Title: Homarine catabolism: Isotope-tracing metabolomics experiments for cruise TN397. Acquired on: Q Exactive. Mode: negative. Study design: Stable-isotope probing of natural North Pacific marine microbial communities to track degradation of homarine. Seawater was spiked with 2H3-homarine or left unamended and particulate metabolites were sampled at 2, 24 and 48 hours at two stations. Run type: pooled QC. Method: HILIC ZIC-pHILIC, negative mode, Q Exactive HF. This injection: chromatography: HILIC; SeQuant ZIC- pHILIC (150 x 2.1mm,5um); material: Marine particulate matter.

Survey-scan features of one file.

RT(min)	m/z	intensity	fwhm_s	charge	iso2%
8.58	80.964	1.3e6	36	-	-
8.66	252.884	7.5e5	49	-	-
8.66	95.979	5.9e5	288	-	-
8.67	76.969	6.9e5	161	-	-
8.70	94.979	1.0e7	339	-	-
8.73	96.969	1.2e6	16	-	-
8.75	61.987	2.4e6	38	-	-
8.78	61.017	5.8e5	5	-	-
8.92	107.035	2.4e6	5	1	-
8.92	132.056	1.2e6	5	1	-
8.92	145.051	9.4e5	5	-	-
8.92	121.051	8.9e5	4	-	-
8.92	131.035	6.4e5	5	-	-
8.92	66.009	5.5e5	4	-	-
8.99	150.041	7.3e5	12	1	-
9.07	134.894	5.9e5	51	-	-
9.11	109.040	1.1e6	17	-	-
9.13	107.035	2.0e6	7	1	-
9.13	132.056	1.1e6	9	-	-
9.13	145.051	6.2e5	10	1	-
9.13	121.051	5.8e5	8	-	-
9.14	151.025	7.8e5	14	1	-
9.19	208.934	9.6e5	41	-	-
9.21	61.017	7.4e5	6	-	-
9.33	109.040	7.6e5	12	-	-
9.42	61.987	2.0e6	14	-	-
9.44	246.057	5.5e5	89	-	-
9.45	130.888	8.0e5	21	-	-
9.57	92.927	5.9e5	45	-	-
9.65	155.001	1.6e6	57	-	-
9.89	92.927	5.6e5	19	-	-
9.90	61.987	2.2e6	24	-	-
9.90	244.083	6.9e5	11	1	-
10.01	61.987	2.5e6	8	-	-
10.41	154.017	7.4e5	14	-	-
10.63	245.043	1.2e6	10	1	-
10.66	163.080	1.4e6	9	1	-
10.66	135.029	1.1e6	11	1	-
10.74	74.939	7.2e5	38	-	-
10.74	193.979	6.9e5	39	-	-
10.75	289.070	7.9e5	14	1	29
10.77	70.945	4.4e6	41	-	-
10.77	87.971	1.0e6	39	-	-
10.79	72.942	3.5e6	43	-	-
10.79	140.975	1.1e6	37	-	-
10.79	142.972	1.0e6	39	-	-
10.79	195.976	9.2e5	39	-	-
10.79	89.969	7.1e5	16	-	-
10.88	61.987	2.7e6	53	-	-
10.88	110.925	5.6e5	33	1	73
10.91	130.888	3.8e6	7	1	39
10.93	96.969	2.1e7	89	-	-
10.93	98.966	8.1e6	86	1	1
10.93	128.891	3.3e6	7	1	-
10.93	155.910	6.4e5	4	1	77
10.94	208.934	1.1e6	10	-	-
10.96	80.964	6.2e5	6	-	-
10.98	124.006	3.7e6	11	1	5
10.99	128.032	6.1e5	12	-	-
11.01	61.987	2.7e6	22	-	-
11.05	90.970	5.5e5	9	-	-
11.14	90.970	5.8e5	6	-	-
11.21	90.970	5.8e5	5	-	-
11.25	129.018	9.5e5	10	1	-
11.35	83.024	1.7e6	70	-	-
11.35	90.970	6.3e5	9	-	-
11.38	267.072	1.0e7	8	1	2
11.38	61.017	8.7e5	5	-	-
11.42	145.061	1.5e6	8	1	-
11.47	107.036	8.0e5	8	-	-
11.47	61.017	5.8e5	5	-	-
11.52	109.040	1.5e6	66	-	-
11.52	91.029	1.0e6	39	-	-
11.56	115.003	2.1e6	9	1	-
11.58	74.993	1.3e6	45	-	-
11.58	95.979	6.5e5	39	-	-
11.59	61.017	5.9e5	5	-	-
11.62	91.029	7.6e5	6	-	-
11.65	121.028	1.9e6	9	-	-
11.65	80.964	1.0e6	65	-	-
11.67	165.019	5.1e6	8	1	-
11.70	76.969	1.1e6	28	-	-
11.73	94.979	1.8e7	50	-	-
11.73	172.957	3.1e6	19	-	-
11.73	154.947	8.8e5	19	-	-
11.75	61.987	2.9e6	47	-	-
11.75	208.934	1.1e6	19	-	-
11.75	95.979	8.7e5	28	-	-
11.75	96.976	6.4e5	33	-	-
11.76	213.078	2.7e6	778	1	-
11.76	61.996	5.4e5	62	-	-
11.81	212.075	2.3e7	842	-	-
11.81	214.048	6.6e5	11	-	-
11.82	214.071	1.1e6	461	-	-
11.91	91.029	8.5e5	20	1	-
11.99	90.970	7.6e5	35	-	-
12.10	102.055	1.9e6	13	1	-
12.10	90.970	7.1e5	8	-	-
12.12	146.045	1.6e7	13	1	-
12.13	61.987	2.6e6	6	-	-
